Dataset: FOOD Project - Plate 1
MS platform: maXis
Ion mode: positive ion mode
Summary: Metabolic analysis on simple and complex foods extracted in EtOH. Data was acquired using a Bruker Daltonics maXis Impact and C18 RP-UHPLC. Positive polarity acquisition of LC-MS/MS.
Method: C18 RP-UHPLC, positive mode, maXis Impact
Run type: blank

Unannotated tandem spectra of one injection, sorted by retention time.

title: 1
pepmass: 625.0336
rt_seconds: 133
mz_array: [475.993, 477.989, 540.005, 558.016, 622.029, 623.032]
intensity_array: [2, 4, 10, 3, 100, 19]

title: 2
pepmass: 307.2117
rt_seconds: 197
mz_array: [102.092, 121.013, 123.119, 131.006, 137.008, 145.052, 149.012, 153.004, 155.020, 156.019, 156.998, 171.015, 172.015, 173.011, 189.026, 202.108, 223.120, 239.114]
intensity_array: [3, 8, 4, 4, 14, 5, 4, 27, 30, 4, 5, 100, 12, 8, 4, 8, 9, 9]

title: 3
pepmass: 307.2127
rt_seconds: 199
mz_array: [121.014, 137.009, 139.024, 149.014, 153.003, 155.020, 156.020, 156.999, 171.014, 172.014, 173.010, 189.021, 202.111, 223.122, 239.112]
intensity_array: [8, 10, 6, 4, 17, 30, 7, 8, 100, 13, 7, 5, 8, 6, 8]

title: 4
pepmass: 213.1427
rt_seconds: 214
mz_array: [84.962, 95.006, 111.037, 113.016, 124.001, 127.032, 129.048, 130.048, 131.027, 131.047, 145.042, 146.038, 167.067, 177.079, 179.100, 186.996, 193.084, 195.094, 195.132, 213.142]
intensity_array: [4, 4, 5, 27, 3, 4, 100, 7, 12, 4, 30, 4, 2, 3, 8, 2, 2, 3, 10, 12]

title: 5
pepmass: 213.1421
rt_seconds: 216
mz_array: [69.045, 84.959, 90.904, 95.007, 111.038, 113.016, 124.003, 129.048, 130.048, 131.029, 133.008, 145.042, 146.044, 149.942, 168.986, 179.098, 186.994, 195.093, 195.132, 197.107, 213.144]
intensity_array: [3, 2, 3, 3, 10, 22, 3, 100, 7, 6, 2, 32, 3, 3, 2, 4, 2, 4, 10, 2, 8]

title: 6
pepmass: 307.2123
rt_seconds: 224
mz_array: [121.014, 137.010, 138.010, 139.024, 153.004, 154.003, 155.019, 156.017, 157.000, 171.014, 172.013, 173.015, 189.023, 223.120, 239.112]
intensity_array: [5, 12, 3, 5, 19, 2, 36, 5, 4, 100, 12, 7, 4, 7, 5]

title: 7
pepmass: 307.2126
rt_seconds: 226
mz_array: [121.013, 137.009, 139.025, 153.004, 154.007, 155.019, 156.020, 157.016, 171.014, 172.014, 173.013, 189.026, 223.120, 224.116, 239.113]
intensity_array: [8, 13, 2, 21, 4, 35, 7, 5, 100, 15, 7, 4, 5, 2, 4]

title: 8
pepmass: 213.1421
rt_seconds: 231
mz_array: [84.962, 95.009, 111.037, 113.016, 114.017, 127.032, 129.048, 130.047, 131.026, 145.043, 149.939, 177.085, 179.101, 186.993, 195.098, 195.132, 197.109, 213.143]
intensity_array: [2, 3, 8, 34, 3, 4, 100, 11, 15, 36, 2, 2, 8, 2, 3, 12, 3, 18]

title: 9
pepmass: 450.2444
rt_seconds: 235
mz_array: [89.060, 133.086, 177.107, 188.105, 221.136, 237.085, 251.079, 447.237, 447.738, 448.247, 450.244]
intensity_array: [9, 3, 4, 3, 3, 3, 3, 18, 11, 6, 100]

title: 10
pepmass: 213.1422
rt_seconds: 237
mz_array: [69.045, 95.013, 111.037, 113.016, 114.018, 127.033, 129.048, 130.049, 131.027, 145.043, 146.045, 147.039, 179.101, 195.095, 195.132, 197.111, 213.142]
intensity_array: [3, 4, 9, 26, 2, 4, 100, 10, 13, 33, 2, 2, 6, 3, 12, 3, 14]

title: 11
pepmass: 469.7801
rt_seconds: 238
mz_array: [89.060, 133.087, 144.074, 177.111, 221.139, 223.118, 307.211]
intensity_array: [67, 100, 33, 71, 25, 26, 31]

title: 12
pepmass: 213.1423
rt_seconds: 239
mz_array: [95.006, 111.038, 113.016, 127.032, 129.048, 130.049, 131.027, 145.043, 146.045, 179.100, 195.095, 195.132, 197.112, 213.142]
intensity_array: [3, 8, 27, 3, 100, 8, 13, 31, 3, 5, 2, 11, 2, 9]

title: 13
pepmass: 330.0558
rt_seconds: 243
mz_array: [105.035, 108.044, 121.014, 137.008, 138.008, 139.025, 149.060, 153.004, 155.020, 156.021, 156.078, 156.995, 170.979, 171.014, 172.013, 173.013, 189.023, 223.118, 224.119, 239.113, 307.213, 308.217, 311.084]
intensity_array: [3, 4, 5, 17, 4, 2, 9, 19, 31, 5, 3, 4, 4, 100, 12, 8, 4, 10, 4, 7, 3, 3, 2]

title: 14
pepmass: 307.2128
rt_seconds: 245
mz_array: [92.049, 108.045, 121.014, 137.009, 139.025, 153.004, 154.006, 155.019, 156.017, 156.078, 157.001, 171.014, 172.015, 173.012, 189.024, 223.118, 239.115]
intensity_array: [3, 5, 5, 13, 4, 21, 3, 35, 6, 9, 4, 100, 11, 6, 3, 7, 6]

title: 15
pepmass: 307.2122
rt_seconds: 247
mz_array: [121.014, 137.008, 138.010, 139.025, 153.004, 154.005, 155.019, 156.018, 156.997, 157.018, 171.014, 172.014, 173.014, 189.025, 223.119, 239.114]
intensity_array: [9, 14, 2, 6, 23, 3, 39, 5, 4, 3, 100, 11, 7, 4, 7, 4]

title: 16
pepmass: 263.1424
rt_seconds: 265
mz_array: [114.997, 116.005, 116.969, 122.994, 124.004, 125.009, 126.010, 132.963, 133.008, 134.005, 134.979, 136.958, 152.990, 156.993, 158.052, 167.058, 168.984, 171.009, 172.978, 173.007, 175.002, 186.996, 193.011, 200.099, 201.096, 205.007, 228.995, 255.093]
intensity_array: [12, 89, 12, 9, 100, 83, 9, 11, 83, 17, 11, 8, 26, 8, 44, 24, 12, 26, 14, 16, 47, 24, 29, 32, 8, 10, 8, 19]

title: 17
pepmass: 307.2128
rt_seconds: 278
mz_array: [121.013, 122.015, 137.009, 138.987, 139.023, 140.025, 153.003, 155.019, 156.021, 156.998, 171.015, 172.014, 173.013, 189.023, 223.119, 239.115, 307.214]
intensity_array: [11, 3, 16, 2, 5, 2, 30, 43, 4, 6, 100, 18, 7, 5, 8, 7, 3]

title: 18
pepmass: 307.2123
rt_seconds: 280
mz_array: [121.012, 122.992, 137.009, 139.024, 153.003, 155.019, 156.019, 157.015, 163.008, 171.014, 172.014, 173.011, 186.953, 223.120, 239.112]
intensity_array: [9, 4, 20, 6, 23, 30, 6, 5, 4, 100, 13, 7, 4, 10, 6]

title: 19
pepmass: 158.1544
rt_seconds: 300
mz_array: [102.091, 158.154]
intensity_array: [62, 100]

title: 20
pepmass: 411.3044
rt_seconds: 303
mz_array: [377.297, 393.293, 394.303, 395.309, 409.265, 411.303]
intensity_array: [12, 16, 9, 13, 6, 100]

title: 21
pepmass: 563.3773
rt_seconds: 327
mz_array: [563.291, 563.377]
intensity_array: [4, 100]

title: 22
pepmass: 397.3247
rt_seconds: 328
mz_array: [115.961, 133.969, 316.978, 321.329, 322.333, 377.297, 379.250, 379.313, 380.317, 381.306, 397.325]
intensity_array: [2, 3, 2, 4, 2, 2, 5, 100, 33, 6, 56]

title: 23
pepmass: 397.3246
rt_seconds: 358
mz_array: [321.327, 379.314, 380.318, 381.317, 397.324]
intensity_array: [4, 100, 36, 7, 17]

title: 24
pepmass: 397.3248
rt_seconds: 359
mz_array: [321.328, 379.314, 380.318, 381.313, 397.323]
intensity_array: [3, 100, 35, 8, 14]

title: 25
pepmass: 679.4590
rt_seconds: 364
mz_array: [383.259, 679.461]
intensity_array: [3, 100]

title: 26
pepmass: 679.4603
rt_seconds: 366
mz_array: [359.780, 383.262, 679.461]
intensity_array: [3, 5, 100]

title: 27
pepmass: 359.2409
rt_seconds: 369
mz_array: [95.015, 105.040, 339.226, 340.228, 341.205, 357.234, 359.241]
intensity_array: [5, 3, 17, 4, 3, 4, 100]

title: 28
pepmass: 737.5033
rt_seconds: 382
mz_array: [737.339, 737.410, 737.501]
intensity_array: [2, 5, 100]

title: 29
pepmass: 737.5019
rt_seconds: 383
mz_array: [381.241, 737.502]
intensity_array: [2, 100]

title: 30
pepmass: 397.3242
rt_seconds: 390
mz_array: [321.326, 379.314, 380.316, 381.317, 397.324]
intensity_array: [3, 100, 27, 7, 11]
